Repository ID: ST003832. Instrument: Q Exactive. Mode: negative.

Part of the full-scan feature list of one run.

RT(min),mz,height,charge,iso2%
4.34,161.010,4.3e6,-,-
4.34,411.043,2.2e6,1,-
4.34,287.041,6.7e5,-,-
4.37,101.025,1.2e6,-,-
4.39,73.030,1.1e6,-,-
4.42,75.009,8.9e6,-,-
4.42,99.009,2.0e6,-,-
4.42,452.058,1.2e6,-,-
4.42,388.022,6.9e5,-,-
4.44,221.031,1.2e7,1,2
4.44,149.046,4.5e6,1,-
4.44,118.023,9.7e5,-,-
4.47,164.072,1.9e6,1,-
4.49,174.099,2.5e6,-,-
4.49,101.025,1.4e6,-,-
4.51,451.055,7.4e6,-,-
4.51,421.044,4.9e6,1,3
4.51,443.069,4.6e6,1,5
4.51,450.059,1.8e6,-,-
4.51,420.048,1.2e6,-,-
4.59,129.020,1.1e7,-,-
4.64,89.025,1.4e7,-,-
4.64,99.009,2.1e6,-,-
4.72,381.032,7.9e5,-,-
4.72,395.048,7.7e5,-,-
4.73,409.081,6.5e6,1,4
4.73,408.084,1.7e6,-,-
4.91,130.088,1.8e6,-,-
4.94,147.030,7.4e5,-,-
5.04,345.028,6.6e5,1,-
5.06,163.025,2.0e6,-,-
5.06,115.004,1.2e6,-,-
5.09,89.025,3.3e6,-,-
5.09,147.030,1.1e6,-,-
5.09,103.004,9.1e5,-,-
5.16,130.088,6.3e6,-,-
5.21,137.105,2.5e6,-,-
5.21,94.981,2.3e6,-,-
5.24,144.031,8.7e5,-,-
5.26,135.030,1.4e6,-,-
5.39,163.025,3.8e6,-,-
5.39,130.023,1.1e6,-,-
5.51,130.088,5.6e6,-,-
5.54,390.050,9.2e5,1,-
5.56,135.030,1.8e6,-,-
5.59,94.981,1.7e6,-,-
5.61,130.088,5.6e6,-,-
5.61,102.020,1.1e6,-,-
5.61,75.009,1.0e6,-,-
5.66,112.988,1.9e6,-,-
5.69,111.009,5.8e6,-,-
5.69,71.014,1.2e6,-,-
5.74,147.030,6.9e6,-,-
5.74,163.025,6.9e6,-,-
5.74,87.009,1.4e6,-,-
5.74,115.004,1.0e6,-,-
5.76,85.030,4.3e6,-,-
5.79,83.014,1.9e6,-,-
5.84,163.025,7.9e6,-,-
5.84,112.988,7.2e6,-,-
5.84,392.048,1.1e6,-,-
5.84,200.021,6.9e5,-,-
5.86,216.015,7.0e5,-,-
5.89,83.014,2.2e6,-,-
5.93,348.030,1.6e6,-,-
5.93,147.030,1.2e7,-,-
5.93,190.036,1.0e7,1,1
5.93,112.988,8.3e6,-,-
5.96,177.041,1.6e6,-,-
5.98,173.010,3.1e7,1,-
5.98,233.031,1.6e7,1,2
5.98,347.027,1.2e7,-,-
5.98,365.037,3.4e6,-,-
5.98,364.053,2.8e6,-,-
5.98,115.004,1.2e6,-,-
5.98,144.007,8.7e5,-,-
5.98,321.047,7.6e5,-,-
6.00,383.048,1.1e7,1,4
6.00,413.058,8.5e6,1,4
6.00,401.058,4.1e6,1,4
6.00,395.048,6.4e5,1,-
6.01,191.020,6.4e7,1,1
6.01,129.020,6.3e7,1,1
6.01,142.999,1.5e7,1,1
6.01,391.034,1.3e7,1,-
6.01,99.009,1.3e7,-,-
6.01,111.009,1.1e7,1,-
6.01,221.031,6.2e6,1,2
6.01,102.020,4.7e6,-,-
6.01,89.025,4.2e6,-,-
6.01,409.044,4.1e6,1,4
6.01,117.019,4.1e6,1,-
6.01,209.031,3.8e6,-,-
6.01,390.037,3.4e6,-,-
6.01,87.009,2.9e6,-,-
6.01,165.041,2.9e6,-,-
6.01,83.014,2.3e6,1,-
6.01,149.046,2.1e6,1,-
6.01,71.014,2.0e6,-,-
6.01,189.005,1.9e6,-,-
6.01,175.025,1.8e6,1,-
6.01,101.025,1.8e6,1,-
6.01,408.048,1.2e6,-,-
6.01,226.997,1.2e6,-,-
6.01,381.032,1.1e6,-,-
6.01,148.034,8.9e5,1,-
6.01,373.023,8.9e5,1,-
6.01,419.069,8.5e5,1,-
6.01,124.988,6.8e5,-,-
6.01,289.038,6.4e5,1,21
6.11,117.019,3.0e6,-,-
6.23,101.025,1.2e6,-,-
6.33,83.014,1.0e6,-,-
6.36,381.049,9.0e5,1,-
6.38,363.039,3.9e6,1,-
6.38,362.042,9.5e5,-,-
6.48,87.009,1.4e6,-,-
6.53,117.019,1.6e6,-,-
6.56,99.009,4.2e6,-,-
6.63,112.988,1.9e6,-,-
6.76,99.009,4.0e6,-,-
6.78,335.044,1.3e6,1,-
6.83,71.014,6.3e5,-,-
6.88,254.016,8.4e5,1,-
6.88,122.086,6.6e5,-,-
6.96,116.072,8.9e5,-,-
7.00,355.053,4.4e6,1,-
7.01,163.025,1.3e7,1,1
7.01,177.041,1.7e6,-,-
7.01,122.086,1.1e6,-,-
7.08,128.036,1.1e6,-,-
7.08,72.993,6.1e5,-,-
7.11,201.026,6.2e5,1,-
7.13,114.056,4.5e6,1,-
7.13,128.036,2.1e6,1,-
7.13,120.070,6.8e5,-,-
7.16,454.089,9.6e5,-,-
7.16,437.075,9.5e5,1,-
7.18,455.086,4.4e6,1,-
7.18,146.046,2.3e6,1,-
7.18,376.058,1.3e6,-,-
7.23,341.037,6.3e5,1,-
7.26,187.025,6.0e6,1,-
7.26,130.999,1.1e6,-,-
7.26,154.999,9.1e5,1,-
7.26,203.020,8.5e5,1,-
7.26,454.102,6.5e5,-,-
7.28,377.054,5.0e6,1,-
7.28,394.081,1.4e6,1,-
7.28,256.047,7.7e5,-,-
7.28,175.025,3.2e6,1,-
7.28,115.004,2.9e6,-,-
7.28,75.009,1.3e6,-,-
7.28,172.026,1.3e6,-,-
7.28,395.065,1.0e6,1,3
7.31,147.030,4.6e6,-,-
7.33,174.041,7.7e5,1,-
7.38,390.037,1.1e6,-,-
7.38,115.004,5.2e6,1,1
7.38,87.009,1.5e6,-,-
7.41,391.034,4.5e6,1,3
7.41,383.048,4.1e6,1,3
7.41,409.044,2.4e6,-,-
7.41,130.023,9.1e5,-,-
7.43,99.009,3.2e6,-,-
7.43,190.094,1.9e6,-,-
7.43,180.067,1.8e6,1,-
7.43,102.020,7.1e5,-,-
7.48,94.981,9.7e5,-,-
7.50,423.060,1.0e7,1,3
7.50,422.064,2.6e6,-,-
7.53,461.075,1.3e6,1,5
7.53,87.009,1.9e6,-,-
7.58,479.086,8.0e5,1,-
7.58,261.062,7.7e6,1,-
7.58,159.030,4.4e6,1,-
7.58,171.030,1.3e6,1,-
7.63,305.033,2.1e6,1,-
7.63,323.044,1.1e6,-,-
7.63,375.075,6.7e5,1,-
7.66,105.019,1.0e7,1,1
7.66,219.032,2.6e6,1,-
7.66,320.044,8.8e5,-,-
7.71,206.031,3.7e6,-,-
7.73,88.004,6.6e5,-,-
7.75,406.044,9.5e5,-,-
7.76,405.049,1.3e6,-,-
7.78,147.030,6.9e6,-,-
7.86,145.015,1.2e7,-,-
7.86,440.087,2.2e6,1,-
7.86,469.102,1.5e6,1,4
7.86,323.063,7.9e5,-,-
7.86,427.055,7.7e5,-,-
7.88,87.009,2.1e6,-,-
7.93,103.004,7.9e5,-,-
7.98,330.048,6.9e5,1,-
7.98,94.981,2.3e6,-,-
7.98,401.059,1.9e6,1,-
7.98,130.015,1.6e6,-,-
7.98,337.042,1.3e6,-,-
